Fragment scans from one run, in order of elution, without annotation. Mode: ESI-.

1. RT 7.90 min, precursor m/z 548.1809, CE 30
100.9324 23
110.9845 29
116.9273 22
163.8965 24
164.9046 125
165.9066 64
167.0112 57
168.0144 28
178.8841 129
178.9188 44
179.8846 45
193.9081 198
194.9109 164
195.9155 36
196.8943 25
210.9098 56
211.9139 36
250.9451 27
266.9352 44
267.9422 51
348.2604 59
379.2864 221
380.2891 999
380.3944 30
500.1546 24
512.0381 22
530.1712 21
548.1766 111

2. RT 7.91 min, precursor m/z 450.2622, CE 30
279.2339 176
280.2365 999
281.2389 380
282.2424 957

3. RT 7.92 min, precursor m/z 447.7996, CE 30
110.9848 10
185.0223 23
279.2334 269
280.2366 999
280.3312 32
280.3498 16

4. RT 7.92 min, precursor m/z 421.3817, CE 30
110.9850 427
152.9956 94
167.0112 14
185.0219 999
185.1042 12
185.1144 14
253.2170 68

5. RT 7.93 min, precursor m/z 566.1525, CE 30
164.9036 108
177.9137 171
193.9081 999
194.9146 313
249.9339 284
447.2495 93
530.1740 574

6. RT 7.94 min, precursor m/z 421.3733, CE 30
110.9557 13
110.9850 400
152.9958 89
167.0114 22
185.0219 999
185.1043 12
185.1140 14
253.2169 66

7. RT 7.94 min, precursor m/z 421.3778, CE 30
110.9849 472
152.9954 106
167.0110 22
184.8816 15
184.8969 12
184.9149 12
185.0222 999
185.0930 17
185.1236 12
185.1930 29
185.2144 14
185.8501 11
185.8846 16
186.2040 14
186.9645 11
187.0004 14
187.1241 11
187.1596 13
253.2177 68

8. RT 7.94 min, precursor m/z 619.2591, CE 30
167.0081 48
261.1286 40
459.1871 145
518.1973 999
532.2141 98
533.2198 778
587.2314 140
619.2579 304

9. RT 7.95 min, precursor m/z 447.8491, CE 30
110.9851 13
185.0220 12
279.2329 247
280.2366 999
280.3272 20
280.3391 12
280.3510 24

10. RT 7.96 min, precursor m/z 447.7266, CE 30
110.9851 19
167.0116 18
185.0221 33
279.2330 867
279.3175 14
279.3383 37
280.2364 999
280.3158 16
280.3292 11
280.3441 35

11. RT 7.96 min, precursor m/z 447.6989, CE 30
110.9853 14
167.0122 11
185.0219 23
279.2333 999
279.3376 53
280.2364 443
280.3516 13

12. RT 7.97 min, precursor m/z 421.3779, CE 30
110.9848 404
152.9957 86
167.0109 17
185.0219 999
185.1049 11
185.1140 12
253.2173 50

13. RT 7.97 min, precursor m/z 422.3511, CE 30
110.9849 394
111.9906 18
152.9957 100
153.9988 15
167.0104 12
185.0220 999
185.0937 15
185.1055 13
185.1143 14
186.0258 241
253.2160 11
254.2198 54

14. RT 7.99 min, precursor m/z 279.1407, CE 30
128.0702 999

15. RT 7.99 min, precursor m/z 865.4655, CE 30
185.0222 645
253.2173 377
421.2382 999
865.4619 479

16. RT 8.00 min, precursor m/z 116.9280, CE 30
100.9258 999

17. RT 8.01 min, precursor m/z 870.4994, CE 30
185.0223 657
186.0249 123
216.2636 15
253.2168 226
254.2206 105
279.2332 696
280.2371 476
421.2361 528
421.6857 31
422.2401 384
447.2521 840
448.2563 999

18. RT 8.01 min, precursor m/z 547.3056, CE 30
110.9849 23
150.9810 25
151.0147 20
163.8981 22
164.9049 190
167.0109 69
178.8843 120
178.9212 49
185.0219 26
193.9079 140
194.9155 100
196.8950 21
206.9163 28
210.9112 74
249.9335 48
250.9426 51
252.9223 24
266.9370 59
267.9449 45
279.2356 20
347.2587 78
379.1581 39
379.2856 999
379.3930 19
472.0981 25
511.1566 30
529.1649 53
547.3103 21

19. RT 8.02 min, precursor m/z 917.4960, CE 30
279.2343 642
447.2534 999
917.4963 664

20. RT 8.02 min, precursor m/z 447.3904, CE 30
110.9850 12
167.0109 12
185.0217 23
279.2334 999

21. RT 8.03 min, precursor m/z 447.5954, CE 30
185.0221 18
279.2331 999
279.3499 14

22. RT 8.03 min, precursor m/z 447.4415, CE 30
110.9850 12
167.0112 15
185.0223 20
261.2231 10
279.2332 999

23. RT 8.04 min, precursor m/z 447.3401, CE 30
110.9852 12
167.0112 13
185.0224 23
279.2332 999

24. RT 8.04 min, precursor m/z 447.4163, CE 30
167.0113 14
185.0216 24
279.2334 999

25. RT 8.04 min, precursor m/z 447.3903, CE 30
110.9849 11
167.0114 18
185.0222 19
261.2227 11
279.2333 999

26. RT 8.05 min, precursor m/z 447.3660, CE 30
110.9852 11
167.0112 20
185.0222 18
279.2332 999

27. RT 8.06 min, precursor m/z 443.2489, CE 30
159.0853 14
359.1544 999
361.0125 19
427.2168 569

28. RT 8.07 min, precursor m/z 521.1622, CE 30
116.9272 243
148.9101 138
163.8970 292
164.9047 999
164.9947 234
177.9119 143
178.8855 438
178.9201 436
193.9071 856
194.9147 881
204.9348 133
206.9165 218
210.9102 409
220.9315 162
236.9238 225
248.9233 249
249.9344 328
250.9424 715
266.9380 372
353.1428 122
521.1630 485

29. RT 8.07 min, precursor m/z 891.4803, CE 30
185.0225 401
253.2184 220
279.2336 736
421.2362 443
447.2525 999
597.5454 53
891.4779 729

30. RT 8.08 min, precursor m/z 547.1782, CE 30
100.9335 34
110.9851 36
163.8954 36
164.9051 322
164.9951 37
167.0100 123
177.9143 40
178.8844 180
178.9214 103
193.9072 298
194.9161 176
210.9111 59
220.9296 39
248.9276 71
249.9345 89
250.9408 54
252.9271 41
266.9366 54
267.9429 35
279.2335 82
347.2597 76
379.1597 46
379.2866 999
423.1106 49
499.1547 58
511.1582 67
529.1677 89
547.1772 163

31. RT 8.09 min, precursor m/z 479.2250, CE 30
110.9858 456
185.0230 999

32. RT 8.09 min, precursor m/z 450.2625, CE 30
280.2379 999
281.2393 502
282.2426 692
381.1259 59

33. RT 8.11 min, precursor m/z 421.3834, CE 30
110.9848 425
152.9955 87
167.0110 95
185.0219 999
185.1043 11
185.1149 14
253.2175 87

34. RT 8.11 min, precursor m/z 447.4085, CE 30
110.9851 19
167.0112 47
185.0224 17
279.2332 999

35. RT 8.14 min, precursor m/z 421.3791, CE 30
110.9849 406
152.9955 78
167.0110 98
185.0219 999
185.1043 12
185.1141 14
185.2117 11
253.2178 75

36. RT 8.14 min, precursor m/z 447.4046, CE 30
110.9848 21
167.0115 49
185.0221 19
279.2332 999
279.3329 11

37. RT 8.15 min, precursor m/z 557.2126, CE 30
185.0221 999
253.2179 578
421.2365 456

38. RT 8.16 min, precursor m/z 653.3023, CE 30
285.1272 64
447.1343 49
653.3024 999

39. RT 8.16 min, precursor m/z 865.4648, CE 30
185.0221 381
253.2168 191
421.2376 999
501.3644 29
865.4585 362

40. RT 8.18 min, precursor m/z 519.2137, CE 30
162.9103 160
185.0228 999
253.2165 319
396.4334 69

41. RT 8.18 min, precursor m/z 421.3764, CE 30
110.9848 401
152.9956 85
167.0115 111
185.0218 999
185.0950 17
185.1041 14
185.1138 19
253.2173 87

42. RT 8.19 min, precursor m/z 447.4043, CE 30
110.9848 24
167.0110 61
185.0221 16
279.2331 999
279.3322 13

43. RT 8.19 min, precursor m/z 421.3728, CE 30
110.9849 429
152.9953 71
167.0115 116
185.0220 999
185.0914 17
185.1046 12
185.1134 16
253.2178 95

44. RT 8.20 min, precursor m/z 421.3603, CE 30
110.9850 448
152.9956 104
167.0114 133
185.0220 999
185.0949 12
185.1045 13
185.1143 14
253.2175 84

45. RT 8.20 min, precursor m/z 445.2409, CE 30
277.2137 570
297.1553 169
306.7210 103
361.1534 999
429.2183 389

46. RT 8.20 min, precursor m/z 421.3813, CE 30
110.9849 488
152.9954 118
167.0113 160
184.8818 14
184.8969 12
184.9150 13
185.0222 999
185.0755 10
185.0932 19
185.1049 18
185.1240 13
185.2143 13
185.2341 11
185.8496 13
185.8848 15
186.0095 10
186.1679 11
186.8053 11
253.2171 90

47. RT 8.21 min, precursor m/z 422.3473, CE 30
110.9535 15
110.9851 697
111.9885 35
152.9963 115
167.0110 194
168.0152 35
184.8975 12
185.0224 999
185.0767 12
185.0934 21
186.0251 388
186.0970 14
186.1528 21
253.2185 26
254.2202 138

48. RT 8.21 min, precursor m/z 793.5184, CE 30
793.5132 999

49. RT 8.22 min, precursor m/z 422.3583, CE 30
110.9847 526
111.9876 45
152.9952 101
167.0116 123
168.0139 41
184.8979 23
185.0223 999
185.0752 19
185.8506 16
185.9944 23
186.0255 287
186.2066 13
254.2208 89

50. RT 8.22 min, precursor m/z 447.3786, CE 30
110.9844 20
167.0110 64
185.0221 26
279.2333 999
279.3326 25
279.3472 24

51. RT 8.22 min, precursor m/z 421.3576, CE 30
110.9849 439
152.9957 80
167.0113 130
185.0219 999
185.0917 16
185.1043 12
185.1140 21
253.2176 80

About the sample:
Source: Ipomoea batatas
MS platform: Shimadzu LCMS-9030
Preparation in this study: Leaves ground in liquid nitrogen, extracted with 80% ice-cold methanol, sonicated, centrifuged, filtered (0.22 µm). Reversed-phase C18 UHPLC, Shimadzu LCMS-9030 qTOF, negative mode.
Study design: Leaf metabolite profiles of four sweet potato cultivars grown in a randomized block trial in South Africa were compared by untargeted LC-MS. The aim was to find biochemical differences between cultivars.
This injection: material: leaves; strain: Blesbok; method: reversed-phase C18, negative mode, Shimadzu LCMS-9030 qTOF; extract: 80% methanol
Dataset: Metabolomic profiles of sweet potato (Ipomoea batatas) cultivars: Insights into biochemical differences
